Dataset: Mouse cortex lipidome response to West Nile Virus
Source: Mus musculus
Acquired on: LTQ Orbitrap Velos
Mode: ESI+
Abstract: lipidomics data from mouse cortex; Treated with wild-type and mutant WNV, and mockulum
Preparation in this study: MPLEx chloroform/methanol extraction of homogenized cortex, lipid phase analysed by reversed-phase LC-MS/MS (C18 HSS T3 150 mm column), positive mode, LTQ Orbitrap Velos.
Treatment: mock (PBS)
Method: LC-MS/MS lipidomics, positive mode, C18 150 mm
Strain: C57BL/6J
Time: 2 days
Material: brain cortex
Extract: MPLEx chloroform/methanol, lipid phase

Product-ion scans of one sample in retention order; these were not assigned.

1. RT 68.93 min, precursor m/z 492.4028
110.030:587 147.084:999 271.076:208 307.899:413 348.199:388 385.460:792 433.292:786 436.355:286 456.071:283 475.387:428 479.254:378

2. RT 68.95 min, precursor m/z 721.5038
184.009:415 255.185:91 256.229:118 339.250:108 578.642:174 579.528:110 580.560:558 595.332:120 606.752:253 609.423:78 623.569:119 633.564:78 646.634:74 648.699:139 649.792:96 661.574:419 679.205:78 685.690:75 702.721:169 703.700:999 704.695:284 705.531:128

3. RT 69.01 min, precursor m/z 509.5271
209.158:189 215.152:164 243.184:257 257.276:205 265.310:161 271.307:328 285.280:327 299.324:431 313.274:379 327.331:471 341.371:370 355.356:514 369.335:429 377.395:178 383.353:517 397.435:479 411.481:477 425.398:334 439.512:238 489.550:275 491.525:167 509.522:999

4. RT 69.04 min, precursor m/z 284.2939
98.063:16 116.147:18 137.123:10 138.161:18 164.129:16 209.167:17 242.914:22 248.262:131 256.196:12 266.242:206 268.275:13 284.291:999

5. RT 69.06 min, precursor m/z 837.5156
340.092:88 445.490:271 463.558:612 651.598:136 652.587:999 653.649:47 739.677:84 750.707:49 778.633:69 819.821:55 820.595:121

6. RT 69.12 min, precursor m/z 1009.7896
184.073:999 185.077:267 186.078:126

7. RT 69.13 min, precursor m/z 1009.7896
437.154:57 479.567:107 637.560:58 640.543:62 724.791:84 728.145:65 753.448:71 762.508:77 763.733:58 780.168:67 811.172:83 863.546:117 920.889:62 921.910:139 950.001:137 950.665:167 954.602:64 976.862:57 977.790:163 990.986:999 992.087:513 992.819:99

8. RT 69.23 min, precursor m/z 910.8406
257.194:120 282.315:123 423.393:148 488.573:155 540.386:183 645.560:133 650.686:371 684.643:137 697.766:160 765.895:227 812.757:155 821.598:112 823.742:288 851.173:649 875.814:123 877.244:131 879.073:301 883.023:135 891.735:121 893.005:999 893.823:136 901.413:307

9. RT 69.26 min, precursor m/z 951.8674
95.086:755 101.964:281 109.102:380 121.101:380 149.999:282 184.074:561 196.996:274 311.237:493 313.273:799 566.941:323 605.314:393 622.486:616 623.492:999 625.496:331 646.487:726 647.491:627 692.838:386 775.150:358

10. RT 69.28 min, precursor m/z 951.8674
621.700:481 622.548:999 623.533:566 624.589:71 625.530:117 645.634:292 646.561:805 647.572:314 667.213:62 669.560:63 671.615:127 693.832:153 694.543:446 695.607:251 853.804:73 877.163:65 892.849:76 893.680:103 895.896:97 914.833:90 933.982:287 934.926:118

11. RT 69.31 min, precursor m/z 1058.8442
264.245:255 478.332:124 612.622:297 614.946:122 633.755:132 651.658:271 730.561:410 746.332:137 774.601:157 775.678:127 789.548:114 794.635:415 802.501:365 806.468:314 820.760:999 845.626:168 875.998:230 960.018:232 971.238:242 999.299:222 1000.018:220 1040.980:552

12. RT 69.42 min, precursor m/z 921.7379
293.231:42 311.342:45 437.488:72 452.446:52 480.653:105 508.616:58 575.574:632 576.538:999 599.809:60 602.648:93 622.569:78 648.645:51 650.725:173 834.578:65 836.670:105 861.712:57 863.095:58 864.007:47 885.037:45 903.088:93 903.992:165 904.968:579

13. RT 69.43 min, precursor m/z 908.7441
311.145:651 430.281:407 445.693:398 505.138:532 649.435:433 652.829:552 698.453:678 701.549:436 722.378:567 723.582:367 758.065:413 781.291:661 786.736:462 821.483:391 845.723:304 846.881:620 849.664:874 871.913:486 873.663:518 889.781:380 890.970:718 891.823:999

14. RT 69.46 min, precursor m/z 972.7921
626.567:999 627.608:804 645.477:286 650.573:529 651.631:371 955.896:901

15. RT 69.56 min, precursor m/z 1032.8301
264.286:999 504.438:74 530.777:73 586.599:626 588.701:302 604.725:233 614.724:870 616.648:240 632.818:468 682.669:126 768.640:100 794.654:169 848.875:199 886.769:99 899.829:193 971.889:80 972.841:645 983.997:91 997.027:87 999.601:150 1013.999:182 1014.919:184

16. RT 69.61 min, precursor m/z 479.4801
387.426:59 405.389:167 407.453:54 425.452:999 426.487:102

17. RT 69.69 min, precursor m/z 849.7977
545.577:18 563.266:8 565.573:11 567.723:13 575.557:49 577.698:8 593.719:40 600.570:28 621.573:20 622.769:10 632.223:11 702.817:8 751.759:12 793.693:19 831.945:37 833.832:8 849.789:999

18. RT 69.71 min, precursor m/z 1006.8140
261.070:56 478.423:81 509.478:59 549.854:95 740.393:75 750.552:96 768.622:141 779.597:67 797.963:64 814.880:63 874.814:156 877.114:72 934.016:85 946.548:407 947.292:118 948.010:202 964.027:70 969.991:999 971.024:637 987.961:464 989.046:240 990.017:164

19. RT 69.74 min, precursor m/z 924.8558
351.213:44 597.523:292 598.571:118 621.535:999 622.519:386 645.620:180 646.636:90 669.496:511 670.493:298 906.931:42 907.994:80

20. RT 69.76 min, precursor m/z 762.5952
184.021:999 184.973:83

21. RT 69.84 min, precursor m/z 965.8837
291.290:445 347.317:232 493.467:258 636.649:767 656.747:260 657.811:535 681.787:205 694.531:274 821.402:174 824.776:457 831.914:264 877.843:491 878.466:529 879.782:484 880.812:458 905.446:190 906.143:371 929.971:160 937.160:999 938.994:293 947.804:681 948.645:207

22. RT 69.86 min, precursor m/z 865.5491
340.054:126 473.517:580 491.547:999 848.384:203

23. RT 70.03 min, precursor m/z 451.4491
377.330:113 379.406:69 397.406:999 433.292:79 434.091:44 451.444:631

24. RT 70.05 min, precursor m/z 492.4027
167.218:256 435.127:118 437.396:356 473.555:999 474.496:678 475.154:235

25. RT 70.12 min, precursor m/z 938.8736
109.101:325 185.154:377 218.833:262 218.946:239 324.829:225 330.819:210 398.732:212 409.359:222 413.786:248 447.754:256 451.448:283 456.979:203 507.512:999 527.007:229 581.451:217 647.061:249 723.283:234 735.404:245 843.069:272

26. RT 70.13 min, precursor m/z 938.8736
291.295:23 423.408:22 493.527:39 553.493:21 629.586:26 631.523:31 649.840:21 684.651:34 769.883:25 798.802:25 806.881:28 822.698:30 851.486:50 879.087:73 880.333:30 888.309:22 898.082:28 906.956:31 911.865:39 920.647:338 921.932:128 938.861:999

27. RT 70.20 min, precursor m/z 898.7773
551.576:334 552.591:891 553.576:673 599.567:295 601.590:397 624.583:160 625.594:171 863.845:57 881.033:99 881.827:999

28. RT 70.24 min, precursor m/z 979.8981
351.300:50 628.646:52 649.580:540 650.553:999 651.543:507 652.643:54 673.635:252 674.592:355 675.578:130 676.622:48 693.497:358 694.640:713 695.594:369 722.660:49 961.193:49 962.117:85

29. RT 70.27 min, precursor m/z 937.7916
207.122:332 312.266:178 335.872:281 341.299:113 413.472:400 525.573:146 580.706:67 595.869:98 597.520:271 604.446:212 669.843:59 681.688:128 684.383:222 685.459:190 705.750:94 753.599:174 796.655:109 894.173:259 918.945:88 920.122:999 920.988:88 921.788:171

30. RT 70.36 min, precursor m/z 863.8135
195.150:261 304.353:259 313.144:583 314.326:408 447.441:240 466.225:327 507.551:260 526.870:540 531.468:381 543.371:312 550.639:516 556.523:309 582.646:361 606.404:515 607.560:999 689.658:391 707.974:574 804.628:473 805.557:463 833.164:443 845.946:638 846.951:715

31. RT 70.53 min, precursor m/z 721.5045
184.036:347 324.358:305 325.332:193 335.345:117 423.426:159 424.417:186 543.577:159 579.621:110 580.627:419 589.495:99 606.633:195 615.258:111 623.661:156 660.773:107 663.635:194 685.661:106 686.523:130 702.939:144 703.770:999 704.710:442 705.592:290 712.755:131

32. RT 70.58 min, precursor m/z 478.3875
387.426:50 405.401:108 406.238:49 425.493:999 433.362:60 460.319:135 461.248:130

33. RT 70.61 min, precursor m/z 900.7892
287.226:42 288.201:46 577.607:305 578.591:857 579.604:831 599.591:43 600.585:121 601.574:137 626.578:149 627.570:175 865.861:50 882.975:111 883.827:999

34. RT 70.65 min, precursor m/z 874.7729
287.294:57 288.280:53 551.610:252 552.583:811 553.606:745 575.623:651 577.649:56 599.660:48 600.739:176 601.596:303 603.638:232 857.770:999

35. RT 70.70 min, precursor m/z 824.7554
438.357:48 523.628:40 524.644:230 525.625:269 549.547:217 550.622:589 551.616:999 552.512:709 553.602:516 577.424:40 578.559:307 579.602:175 644.563:117 662.768:73 807.524:432

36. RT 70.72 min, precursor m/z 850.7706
339.286:7 409.697:5 465.409:6 493.700:6 549.592:22 550.573:57 551.596:59 552.748:35 553.592:48 554.804:11 575.632:26 576.615:62 577.632:106 578.577:68 579.667:57 595.543:9 604.674:10 753.753:9 815.915:10 832.818:17 833.760:47 850.769:999

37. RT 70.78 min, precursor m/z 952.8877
314.333:73 579.652:71 603.719:84 605.788:75 623.499:85 627.544:62 631.821:127 645.571:81 649.554:999 650.605:134 668.544:61 669.618:559 679.730:130 741.971:88 832.370:61 854.957:79 863.210:76 867.707:81 892.933:102 893.768:109 935.055:567 936.004:566

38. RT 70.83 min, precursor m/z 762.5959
183.983:999 185.046:69 744.771:44

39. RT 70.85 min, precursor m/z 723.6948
309.277:68 361.398:217 364.263:598 386.343:114 559.306:72 561.575:81 574.755:73 592.109:66 593.780:126 599.652:483 614.166:68 625.667:368 626.688:257 649.439:74 663.446:164 679.364:252 681.578:942 688.598:88 705.693:550 706.603:999 707.640:298 714.683:94

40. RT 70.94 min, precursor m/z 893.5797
255.304:50 339.984:97 417.432:58 501.691:965 519.563:999 521.610:45 536.578:59 563.703:106 588.661:43 619.392:52 637.663:54 709.077:47 808.604:66 819.381:45 833.674:92 834.789:70 845.662:41 867.309:45 874.934:44 876.057:199 876.777:137

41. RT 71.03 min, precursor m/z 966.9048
398.219:101 416.320:119 514.559:123 659.483:214 660.414:168 681.567:109 684.239:169 688.844:155 709.510:497 710.506:999 711.581:141 837.007:128 869.703:112 879.358:267 881.833:293 907.105:273 909.069:166 910.747:132 939.144:111 948.046:288 949.110:936 950.080:273

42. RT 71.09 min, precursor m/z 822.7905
112.082:163 179.882:147 184.073:669 266.805:146 523.478:195 549.487:999 551.503:775 577.517:204 636.346:159 666.907:156 713.793:175

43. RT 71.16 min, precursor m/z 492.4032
155.123:177 163.188:178 222.019:366 378.311:999 438.431:194 446.444:224 450.510:482 474.569:413 477.247:153

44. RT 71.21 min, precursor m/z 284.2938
111.134:53 151.130:50 166.098:43 171.164:53 178.099:46 199.256:82 248.307:631 265.291:48 266.278:999 267.312:111

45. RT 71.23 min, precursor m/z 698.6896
283.270:506 284.252:456 297.245:147 298.239:172 311.311:343 312.330:527 313.294:288 340.414:133 368.310:134 369.243:131 423.517:284 424.505:776 425.404:693 438.725:155 452.554:705 453.481:999 467.442:214 481.568:145 639.553:131 681.009:503 681.800:269 682.725:174

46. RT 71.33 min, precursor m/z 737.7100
124.999:47 184.073:999 185.076:342 186.077:261

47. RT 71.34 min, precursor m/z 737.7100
184.071:459 185.025:427 186.009:381 435.430:200 483.523:137 489.253:165 495.522:115 520.311:201 565.428:170 602.703:123 610.770:110 639.483:253 664.758:185 677.407:344 679.721:176 692.742:155 695.634:178 702.594:563 705.055:207 719.669:919 720.531:999 721.458:162

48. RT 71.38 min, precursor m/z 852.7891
551.596:202 552.562:649 553.574:673 577.577:210 578.592:810 579.568:999 580.370:44 835.847:204

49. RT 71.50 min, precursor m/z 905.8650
327.229:51 579.674:109 599.566:60 601.529:999 602.619:97 621.537:998 622.610:315 649.549:956 650.570:262

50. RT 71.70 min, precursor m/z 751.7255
361.310:433 364.262:793 389.344:251 390.371:44 391.287:61 392.265:999 611.610:59 628.643:42 692.719:74 693.591:46 709.458:169 733.730:85 734.672:659

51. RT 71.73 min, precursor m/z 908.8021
579.653:60 580.624:58 597.497:68 598.660:54 599.495:209 600.648:158 601.561:604 602.556:769 603.550:69 604.636:42 623.485:999 624.595:904 625.656:574 626.580:503 627.601:229 628.552:163 629.744:68 651.594:662 652.678:681 890.029:107 891.188:81

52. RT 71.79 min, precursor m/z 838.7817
183.946:7 253.120:20 365.281:19 426.319:15 508.427:13 527.763:29 551.398:29 565.399:45 579.615:27 632.671:13 658.426:34 660.676:12 669.610:26 715.583:8 722.470:22 753.009:41 755.788:13 759.448:16 779.432:6 808.681:7 820.564:23 838.775:999

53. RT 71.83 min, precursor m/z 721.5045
184.048:176 326.103:157 334.864:227 348.854:131 351.434:94 367.362:119 376.422:97 393.347:147 437.690:102 465.530:230 566.828:180 578.401:107 580.937:177 588.528:138 596.606:96 660.790:111 662.417:480 664.591:250 677.404:133 703.547:553 704.724:597 705.592:999

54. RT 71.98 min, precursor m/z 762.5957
184.002:999 185.013:72 577.600:58 744.842:46

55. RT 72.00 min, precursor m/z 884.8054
573.580:329 599.569:999 600.563:691 601.598:818 602.533:705 627.580:977 628.611:661 866.965:276

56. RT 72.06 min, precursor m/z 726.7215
95.085:328 146.980:249 264.268:941 283.262:427 284.267:314 311.293:703 312.293:620 326.673:256 339.287:394 340.328:394 363.289:999 364.259:375 424.422:403 452.455:722 453.454:583 466.466:260 479.079:257 481.490:405 592.120:268 606.547:265 628.524:299 636.572:270

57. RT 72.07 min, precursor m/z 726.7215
283.278:284 284.240:351 311.284:558 312.272:741 313.312:309 339.317:280 340.341:457 341.318:269 368.379:217 396.430:247 423.447:247 424.418:648 425.453:492 439.488:211 451.505:338 452.517:999 453.498:932 466.510:218 467.518:257 480.516:512 481.532:719 708.891:195

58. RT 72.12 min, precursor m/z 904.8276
413.131:27 421.800:30 479.488:17 507.693:52 573.605:18 577.579:142 603.595:100 605.697:424 617.923:46 631.772:118 656.367:43 665.550:63 759.343:29 780.373:32 863.974:26 868.850:24 879.180:18 885.823:36 886.985:73 887.965:74 904.819:999

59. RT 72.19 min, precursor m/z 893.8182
303.148:98 441.490:187 453.465:112 480.456:74 517.876:94 583.498:95 615.643:174 638.738:160 647.664:74 783.235:83 784.977:106 809.655:73 810.827:616 812.728:192 823.232:98 831.749:65 834.883:94 836.706:251 846.756:72 864.887:86 877.181:650 877.981:999

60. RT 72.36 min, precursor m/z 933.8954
451.450:567 465.380:188 537.572:152 606.499:58 608.731:86 621.634:78 628.997:70 629.681:254 630.648:207 631.691:63 632.662:201 633.704:72 634.787:118 649.577:999 650.564:274 873.961:148 889.843:60 895.442:78 898.934:120 915.065:78 915.865:104 916.946:364
